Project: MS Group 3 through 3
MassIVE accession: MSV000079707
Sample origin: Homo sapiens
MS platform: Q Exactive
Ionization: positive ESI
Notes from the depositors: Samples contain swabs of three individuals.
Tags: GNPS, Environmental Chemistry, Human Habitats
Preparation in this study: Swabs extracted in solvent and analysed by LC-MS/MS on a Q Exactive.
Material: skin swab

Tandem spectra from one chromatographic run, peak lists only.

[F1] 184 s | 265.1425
Ion m/z: 265.142 99.044 123.082 249.148 109.066 205.122 135.080 247.132 121.101 93.070 107.086 95.050 249.112 119.087 147.080 145.101 231.138 149.098 191.107 81.070 209.118 167.107 161.096 173.062 95.086 189.127 125.060 121.065
Abund: 100 39 34 33 29 28 26 26 25 24 24 23 23 22 22 22 22 21 21 20 19 19 19 19 18 18 18 17

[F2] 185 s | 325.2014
Ion m/z: 99.045 125.096 109.065 107.086 123.081 127.076 95.086 93.070 289.184 307.195 95.050 135.081 163.112 149.096 119.086 153.091 83.050 81.071 165.091 111.081 97.065 205.122 137.060 121.101 183.102 85.065 109.101 145.101
Abund: 100 68 65 65 53 44 40 40 38 37 37 37 36 36 35 35 35 34 34 33 33 33 32 32 31 31 30 30

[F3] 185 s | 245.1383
Ion m/z: 125.096 189.112 97.102 245.142 209.153 107.086 227.128 124.087 119.086 83.086 121.101 93.070 171.102 81.071 151.112 79.055 133.101 210.157 173.132 181.122 149.098 143.107 163.112 95.086 191.143 191.109 135.082 109.102
Abund: 100 82 80 52 38 30 29 29 25 22 21 20 18 16 16 15 15 15 15 14 14 14 14 13 13 12 12 11

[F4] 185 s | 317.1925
Ion m/z: 317.193 97.065 241.147 86.097 169.086 133.103 255.163 99.044 109.102 107.086 95.086 101.060 109.065 107.050 158.118 81.071 93.070 95.050 127.076 125.098 151.112 111.081 161.098 137.098 119.087 153.093 123.082 163.112
Abund: 100 10 9 9 8 8 8 8 7 7 7 6 6 6 6 6 6 6 6 5 5 5 5 4 4 4 4 4

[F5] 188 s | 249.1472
Ion m/z: 249.151 109.065 99.044 145.101 93.070 85.065 107.086 123.082 131.086 147.117 135.081 119.086 133.101 191.107 189.128 159.080 175.112 231.138 105.070 95.086 121.066 233.153 161.096 163.112 171.119 81.070 149.096 125.097
Abund: 100 18 17 17 16 15 15 14 14 13 13 13 13 12 12 12 12 12 11 11 11 11 11 10 10 10 9 9

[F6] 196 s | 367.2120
Ion m/z: 367.210 99.044 165.090 109.065 173.060 107.049 93.070 123.081 349.201 107.086 183.102 95.050 125.060 137.096 117.091 125.096 95.087 135.081 335.183 97.065 147.080 149.096 119.086 111.081 133.101 81.071 127.076 251.127
Abund: 100 70 27 24 17 17 17 16 16 15 14 13 12 12 10 10 10 10 10 10 9 9 9 9 8 8 8 8

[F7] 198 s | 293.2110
Ion m/z: 107.086 249.110 125.096 127.112 123.081 99.044 99.081 95.086 209.117 115.039 189.130 119.086 109.065 93.070 105.070 275.205 149.096 121.101 147.117 133.101 81.070 155.109 151.112 97.029 135.081 203.131 259.158 120.081
Abund: 100 78 77 69 60 57 56 53 50 48 47 46 46 45 44 44 43 40 40 40 40 39 39 39 38 38 38 37

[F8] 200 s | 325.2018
Ion m/z: 99.044 107.049 123.081 107.086 125.096 109.065 93.070 137.060 95.086 135.081 95.050 325.206 81.070 133.103 97.066 119.086 121.101 307.192 165.091 291.200 127.076 111.081 113.060 99.081 131.049 153.091 151.112 163.078
Abund: 100 87 83 77 72 65 63 61 59 55 53 52 49 48 48 45 45 44 44 43 43 42 41 40 40 40 39 39

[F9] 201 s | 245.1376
Ion m/z: 125.096 189.112 97.102 124.087 107.086 83.086 135.081 153.093 79.055 171.104 227.127 93.070 109.103 81.071 126.100 123.081 151.075 190.118 95.087 111.082 109.066 105.071 95.051 161.098 159.083 217.089 98.106 83.051
Abund: 100 83 81 58 32 23 19 19 16 16 14 13 12 12 11 11 11 10 9 9 8 8 7 7 7 7 6 6

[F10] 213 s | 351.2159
Ion m/z: 351.214 293.174 209.117 333.205 183.102 99.046 251.125 107.086 123.081 167.107 149.098 93.070 125.096 109.065 165.091 95.086 121.101 135.080 125.060 81.070 147.117 111.082 99.081 189.130 127.076 119.086 153.093 133.103
Abund: 100 24 15 14 13 11 10 10 9 9 9 9 8 8 8 8 7 6 6 6 6 6 6 6 6 6 6 6

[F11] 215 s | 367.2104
Ion m/z: 367.209 99.045 107.086 125.096 81.070 95.086 93.070 277.216 337.107 151.112 123.081 97.065 109.102 111.082 95.050 149.096 121.101 137.096 99.082 119.086 109.065 133.101 79.055 163.112 183.102 147.117 165.091 135.081
Abund: 100 16 13 12 12 11 11 11 10 10 10 9 9 9 9 8 8 8 8 8 8 8 7 7 7 7 7 7

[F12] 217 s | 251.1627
Ion m/z: 251.162 93.070 133.101 169.122 123.081 151.112 233.153 125.096 85.065 175.112 107.086 109.066 111.081 105.070 99.045 95.086 147.117 81.070 135.081 215.143 157.103 149.096 109.103 119.087 193.122 113.061 99.082 191.146
Abund: 100 25 24 20 16 15 14 14 13 12 10 9 9 8 8 8 8 8 7 6 6 6 6 6 6 6 5 5

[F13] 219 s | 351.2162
Ion m/z: 351.220 99.044 333.204 107.086 183.101 125.096 293.174 209.117 95.086 101.060 149.096 93.070 109.065 123.081 111.081 165.091 119.086 133.101 121.101 167.109 315.195 109.102 125.060 135.080 81.071 195.102 147.119 99.081
Abund: 100 28 21 21 21 19 18 18 18 17 15 15 15 14 14 14 13 13 13 13 13 12 11 11 11 11 11 11

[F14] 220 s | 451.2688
Ion m/z: 451.268 335.183 393.224 309.167 336.186 251.125 433.256 377.193 394.229 125.096 349.199 310.170 165.090 137.060 99.043 291.156 434.260 107.084 245.137 151.073 109.064 123.081 252.129 375.213 378.197 189.111 183.102 95.085
Abund: 100 46 14 11 11 10 7 6 4 3 3 3 3 3 2 2 2 2 2 2 2 2 2 2 2 2 1 1

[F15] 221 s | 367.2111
Ion m/z: 367.215 99.044 107.086 123.081 95.086 125.096 93.070 81.070 149.096 109.065 165.091 349.205 119.087 95.050 97.065 137.096 109.102 135.081 101.060 83.050 151.114 111.081 147.117 125.061 167.107 153.091 163.112 133.102
Abund: 100 20 17 15 15 14 13 13 12 11 11 11 11 10 10 9 9 9 9 9 8 8 8 8 8 8 8 8

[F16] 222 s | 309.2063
Ion m/z: 99.044 291.195 205.122 125.096 223.133 309.209 107.086 123.081 127.112 95.086 109.065 93.070 163.112 153.091 135.080 81.070 83.050 121.101 97.102 137.096 165.091 149.096 217.146 133.101 273.193 119.086 99.081 193.122
Abund: 100 98 90 84 74 71 60 48 44 43 41 41 40 39 36 34 34 34 33 33 32 31 30 30 30 29 28 28

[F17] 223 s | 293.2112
Ion m/z: 107.086 125.096 123.081 95.086 93.070 99.044 151.114 149.096 99.081 81.070 277.184 121.101 275.205 127.075 119.087 95.050 109.065 109.103 159.117 147.117 127.112 135.081 133.101 153.093 209.117 163.112 105.070 111.081
Abund: 100 93 80 79 77 76 76 74 70 69 63 62 61 61 60 60 58 57 57 56 55 55 54 53 51 49 48 48

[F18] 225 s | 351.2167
Ion m/z: 351.220 125.096 99.044 333.205 209.117 107.086 93.070 183.102 315.195 167.107 149.096 123.081 121.103 109.066 189.130 293.174 95.086 147.117 119.086 81.071 163.114 223.136 125.061 135.082 109.102 153.091 139.075 165.093
Abund: 100 25 23 22 19 15 14 14 13 13 13 12 12 12 12 11 10 10 10 10 9 9 9 9 9 9 9 9

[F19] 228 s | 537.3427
Ion m/z: 537.342 125.096 137.060 107.086 519.336 89.060 109.065 95.050 123.081 95.086 93.071 99.045 109.103 121.103 133.087 131.051 163.078 149.098 135.082 85.066 227.131 145.103 153.093 151.077 127.113 133.103 167.072 81.071
Abund: 100 5 4 4 4 3 3 3 2 2 2 2 2 2 2 2 2 2 2 2 2 2 2 2 2 2 2 2

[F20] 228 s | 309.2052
Ion m/z: 291.200 125.096 107.086 99.044 309.209 293.216 123.081 99.081 93.070 109.101 121.101 127.112 275.205 95.086 81.070 205.122 149.096 133.101 109.065 163.112 119.086 151.114 111.081 137.096 105.070 135.080 273.189 147.117
Abund: 100 95 81 75 75 71 68 67 67 63 61 58 57 55 54 51 51 46 46 44 44 42 42 41 38 36 36 36

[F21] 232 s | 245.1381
Ion m/z: 125.096 189.112 97.102 124.087 107.086 83.086 171.102 109.102 135.081 81.071 227.131 79.056 185.156 126.100 153.091 93.071 121.102 226.180 190.118 95.086 143.107 173.120 170.156 99.045 229.147 98.106 111.082 119.087
Abund: 100 88 82 50 31 28 18 17 14 14 14 10 10 10 9 9 9 8 8 8 8 7 7 7 7 6 6 6

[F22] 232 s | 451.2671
Ion m/z: 451.268 433.258 309.166 125.096 137.060 107.086 99.044 251.126 123.081 95.086 93.070 163.112 81.070 165.091 109.065 119.086 109.102 149.098 153.093 121.101 123.043 143.107 249.147 133.101 97.065 235.096 95.050 183.104
Abund: 100 7 7 6 5 4 4 4 4 4 4 4 3 3 3 3 3 3 3 3 3 3 3 2 2 2 2 2

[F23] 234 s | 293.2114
Ion m/z: 95.086 293.216 107.086 151.112 277.220 275.205 81.071 93.070 123.081 105.070 119.086 125.096 109.102 121.101 133.101 99.044 149.096 91.055 99.081 147.117 145.101 95.050 109.065 137.096 127.112 233.133 97.102 135.080
Abund: 100 96 92 82 81 80 70 70 67 64 64 63 60 60 59 55 54 52 48 46 46 46 44 42 42 41 41 40

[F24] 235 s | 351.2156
Ion m/z: 351.220 95.086 107.086 99.045 109.065 81.070 123.081 125.098 93.070 133.101 333.211 135.081 121.103 111.081 119.086 149.096 109.103 165.091 153.093 137.096 209.117 163.112 105.070 167.106 85.065 147.117 151.112 145.101
Abund: 100 16 15 14 13 13 12 12 11 11 10 10 10 10 10 10 9 9 9 9 9 9 8 8 8 8 8 7

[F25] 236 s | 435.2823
Ion m/z: 435.279 125.096 167.073 107.086 209.080 99.046 123.082 93.070 177.055 81.071 135.080 109.066 149.062 121.065 95.086 153.093 133.101 181.050 145.101 149.098 127.077 137.096 167.107 119.087 293.141 109.102 121.101 95.050
Abund: 100 7 7 6 5 5 5 5 4 4 4 4 4 4 4 4 4 4 3 3 3 3 3 3 3 3 3 3

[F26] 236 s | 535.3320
Ion m/z: 535.329 309.167 125.096 419.244 137.060 107.086 517.323 251.128 335.183 123.081 81.071 109.065 109.102 95.050 93.070 89.060 477.290 99.045 165.091 519.336 149.096 227.126 167.070 95.086 119.087 133.102 153.092 163.113
Abund: 100 8 7 6 6 5 5 5 5 5 4 4 4 4 4 4 3 3 3 3 3 3 3 3 3 3 2 2

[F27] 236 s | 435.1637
Ion m/z: 435.163 125.096 167.073 99.046 209.081 107.086 149.060 95.087 177.054 93.070 109.065 123.081 81.070 181.049 189.114 109.101 293.141 153.091 149.096 137.096 245.142 135.080 227.127 97.066 183.102 97.101 181.088 217.147
Abund: 100 6 5 5 5 5 4 4 4 4 4 4 4 3 3 3 3 3 3 3 3 3 3 3 3 3 3 3

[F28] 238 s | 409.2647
Ion m/z: 409.263 125.096 107.086 99.046 123.082 109.065 149.096 93.071 95.086 95.050 85.065 109.102 81.070 119.086 133.101 121.101 137.098 151.112 165.091 163.112 127.113 97.065 183.102 226.217 205.126 209.116 143.107 135.081
Abund: 100 60 56 55 50 45 42 41 39 38 36 35 35 30 30 30 30 28 28 27 27 26 25 25 25 25 24 24

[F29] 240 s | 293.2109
Ion m/z: 93.070 95.086 99.044 99.081 123.081 107.086 133.101 81.070 127.113 125.096 149.096 147.117 275.205 109.101 119.086 121.103 135.080 105.070 109.065 151.112 123.044 159.117 189.127 155.109 111.081 95.050 125.061 165.091
Abund: 100 99 96 92 91 86 81 77 76 74 74 73 70 64 63 62 61 61 61 60 57 53 52 52 50 49 48 46

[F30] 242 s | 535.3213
Ion m/z: 535.329 125.096 309.167 137.060 335.184 107.086 517.320 393.227 95.050 251.126 379.209 123.081 109.065 95.086 419.247 81.070 149.096 99.044 97.102 141.091 93.070 165.091 227.127 109.102 121.102 151.077 153.093 85.066
Abund: 100 8 6 6 6 6 5 5 5 5 4 4 4 4 4 4 4 4 3 3 3 3 3 3 3 3 3 3

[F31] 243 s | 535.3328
Ion m/z: 535.329 125.096 335.183 107.086 137.060 309.166 419.246 517.317 95.086 81.071 109.065 99.045 227.127 379.209 95.050 93.070 123.081 109.102 393.228 97.101 149.097 189.114 133.101 251.126 167.070 119.086 519.334 121.101
Abund: 100 8 6 6 6 6 5 5 5 4 4 4 4 4 4 4 4 4 4 4 4 4 4 3 3 3 3 3

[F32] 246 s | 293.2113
Ion m/z: 151.114 95.051 209.121 95.087 275.205 107.087 149.098 163.114 93.072 81.071 121.103 99.082 119.087 109.103 123.082 133.103 99.046 109.066 277.221 277.185 145.103 125.098 147.119 135.119 111.082 125.062 105.072 223.137
Abund: 100 96 77 65 61 57 56 54 53 51 47 46 44 43 42 39 39 39 35 35 34 34 34 32 32 31 30 30

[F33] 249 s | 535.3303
Ion m/z: 535.329 125.096 335.181 419.242 477.285 107.086 137.060 393.226 95.086 309.167 123.080 109.065 379.210 245.138 95.050 109.101 99.044 81.070 93.070 251.126 517.318 119.086 333.203 121.101 227.127 184.073 133.101 153.091
Abund: 100 10 8 8 7 7 7 6 5 5 5 5 5 5 5 5 5 5 5 4 4 4 4 4 4 4 4 4

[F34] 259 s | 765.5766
Ion m/z: 240.232 241.235 343.295 365.277 344.298
Abund: 100 16 10 3 2

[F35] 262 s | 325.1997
Ion m/z: 107.086 95.087 81.070 93.070 154.122 125.098 99.082 109.065 121.103 109.102 123.081 325.204 307.195 308.264 289.185 135.081 119.086 97.065 99.045 209.117 83.050 153.091 137.096 137.060 291.200 79.056 97.103 163.112
Abund: 100 98 83 74 73 73 61 61 58 58 58 57 56 55 55 48 46 44 44 43 43 43 42 39 38 38 37 37

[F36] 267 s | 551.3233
Ion m/z: 551.316 335.182 125.096 251.125 107.086 99.046 227.131 109.101 245.142 95.086 93.070 184.073 189.115 81.070 109.065 149.098 309.172 123.082 153.091 97.102 95.050 317.084 123.044 111.081 121.103 291.200 338.232 133.101
Abund: 100 47 45 40 39 31 31 26 26 26 24 24 24 23 22 22 21 21 21 20 18 18 18 18 16 16 16 16

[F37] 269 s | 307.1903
Ion m/z: 289.180 205.122 307.194 163.075 291.200 107.087 81.070 125.096 95.086 93.070 109.101 99.045 99.081 123.081 193.125 245.069 135.080 290.186 109.065 105.070 119.086 149.096 191.106 121.103 137.096 85.065 163.114 95.050
Abund: 100 79 60 56 51 44 42 38 37 36 34 33 33 32 30 28 28 28 27 26 26 26 24 24 24 24 23 22

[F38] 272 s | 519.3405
Ion m/z: 519.337 125.098 107.086 99.044 95.086 227.131 81.070 109.065 93.070 149.096 121.101 109.102 123.081 105.071 119.087 97.102 189.114 83.050 163.112 135.080 133.101 83.087 95.050 97.065 147.117 145.101 245.142 111.081
Abund: 100 14 13 11 9 8 8 8 8 8 8 7 7 7 7 6 6 6 6 6 6 6 6 6 5 5 5 5

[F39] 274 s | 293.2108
Ion m/z: 177.164 95.086 121.101 107.086 81.070 275.200 123.081 95.050 93.070 125.096 151.114 119.086 109.102 147.117 277.220 149.096 133.103 135.117 99.081 135.080 163.112 105.070 149.134 109.065 137.096 99.044 83.086 79.055
Abund: 100 84 81 72 69 66 63 54 52 50 49 48 47 47 46 43 42 42 41 35 35 34 33 33 32 32 32 31

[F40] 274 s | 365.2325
Ion m/z: 365.237 95.086 107.086 81.071 93.070 123.081 291.194 99.045 109.103 109.065 119.086 121.101 133.103 137.096 99.081 125.096 97.066 95.050 151.114 105.070 149.096 135.082 147.119 85.066 111.082 131.087 110.073 159.119
Abund: 100 38 34 33 30 29 29 29 28 26 26 24 20 19 19 18 18 18 18 18 18 17 16 16 15 15 15 15

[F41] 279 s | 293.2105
Ion m/z: 151.112 275.200 107.086 95.086 95.050 81.070 93.070 109.102 149.098 125.096 121.101 133.103 195.102 99.082 119.086 163.112 147.117 105.071 277.221 123.081 145.101 135.117 137.096 277.185 83.086 99.046 159.119 79.056
Abund: 100 91 67 56 52 51 47 45 45 45 43 43 40 39 37 35 31 31 31 31 30 29 28 28 25 25 25 25

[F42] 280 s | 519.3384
Ion m/z: 519.337 125.096 95.086 107.087 81.070 123.081 111.081 93.071 109.065 109.102 133.101 119.087 95.050 121.103 97.102 147.117 145.101 99.046 403.247 453.199 149.096 227.131 135.082 137.098 97.065 153.091 83.086 363.221
Abund: 100 17 15 15 13 12 12 12 11 10 10 10 10 9 9 9 9 8 8 8 8 7 7 7 7 7 7 7

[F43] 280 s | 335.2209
Ion m/z: 335.225 95.086 125.096 173.120 176.071 81.071 107.086 93.071 121.102 109.102 123.082 85.065 151.114 317.211 119.086 99.046 133.103 109.065 135.082 149.098 99.081 291.195 105.071 111.082 163.114 147.119 145.103 165.093
Abund: 100 30 28 27 27 25 25 23 22 22 21 20 19 18 18 18 17 16 15 15 15 15 13 13 13 13 13 13

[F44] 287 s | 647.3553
Ion m/z: 227.132 125.098 189.115 107.087 97.103 133.103 109.103 81.071 95.087 151.114 245.143 83.086 93.072 121.103 253.148 441.254 153.091 83.051 415.232 99.046 97.067 123.083 161.099 149.098 95.051 228.135 85.066 145.103
Abund: 100 73 47 41 40 36 25 23 23 23 22 20 20 19 18 17 17 17 17 16 16 15 14 14 14 13 13 13

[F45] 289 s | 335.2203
Ion m/z: 335.219 136.053 81.071 176.143 199.189 200.192 95.086 93.070 107.087 125.096 176.071 198.186 151.112 109.102 119.086 291.200 99.081 133.101 123.081 149.098 95.050 121.102 145.102 260.205 135.081 248.201 317.216 105.071
Abund: 100 14 12 12 11 11 11 10 9 9 9 9 8 7 7 7 7 7 6 6 6 6 6 6 6 6 6 6

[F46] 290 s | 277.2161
Ion m/z: 277.218 81.070 95.086 91.055 93.070 105.070 135.117 121.101 233.133 107.086 109.101 149.023 119.086 117.070 133.101 79.055 149.133 147.117 163.112 151.112 149.096 99.081 109.065 133.065 123.117 259.206 145.101 173.132
Abund: 100 77 69 62 62 60 53 53 52 50 47 40 37 35 35 31 29 29 28 26 24 23 22 22 22 19 19 18

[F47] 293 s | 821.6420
Ion m/z: 268.263 269.267 371.326 393.309 125.096 227.127 95.086 81.070 437.203 119.086 372.337 123.082 109.103 135.082 189.115 93.071 184.076 107.087
Abund: 100 18 12 8 3 3 3 3 3 3 2 2 2 2 2 2 2 2

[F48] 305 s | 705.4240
Ion m/z: 107.086 125.096 95.086 109.101 184.073 81.070 93.070 121.102 119.086 123.081 149.098 133.101 227.131 147.117 135.081 145.101 159.117 97.102 95.050 163.112 189.115 109.065 105.070 324.251 99.044 83.086 111.082 97.065
Abund: 100 93 88 81 79 63 59 58 54 52 51 50 47 45 45 44 44 43 42 41 41 40 39 39 38 38 37 37

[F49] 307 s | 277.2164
Ion m/z: 93.070 135.117 107.086 121.101 95.086 81.070 79.055 149.133 109.102 105.070 133.103 165.055 149.023 119.086 91.056 147.117 147.044 221.117 151.112 149.096 145.101 83.086 233.133 259.206 123.117 117.070 159.117 123.081
Abund: 100 85 81 74 73 70 49 43 43 37 36 35 35 31 31 29 27 23 20 19 18 17 17 16 16 15 15 15

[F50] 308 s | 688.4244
Ion m/z: 107.086 125.096 95.086 109.102 121.101 81.071 93.070 119.086 133.101 227.131 149.096 97.102 147.117 89.060 125.000 135.080 151.112 111.081 123.081 184.073 145.101 189.114 95.050 83.086 135.117 99.045 105.070 97.065
Abund: 100 91 88 85 71 64 64 63 59 58 56 52 51 50 47 47 46 44 44 44 42 42 42 42 41 40 39 39

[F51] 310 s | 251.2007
Ion m/z: 99.081 251.204 95.086 135.117 81.070 93.070 109.101 107.086 121.103 133.103 217.195 83.086 119.086 137.096 153.127 123.117 233.190 147.117 79.055 149.096 97.102 85.065 125.098 105.070 235.206 151.112 191.180 131.087
Abund: 100 80 76 75 66 51 49 42 38 31 31 28 25 25 22 22 22 22 21 19 19 19 19 18 17 16 16 15
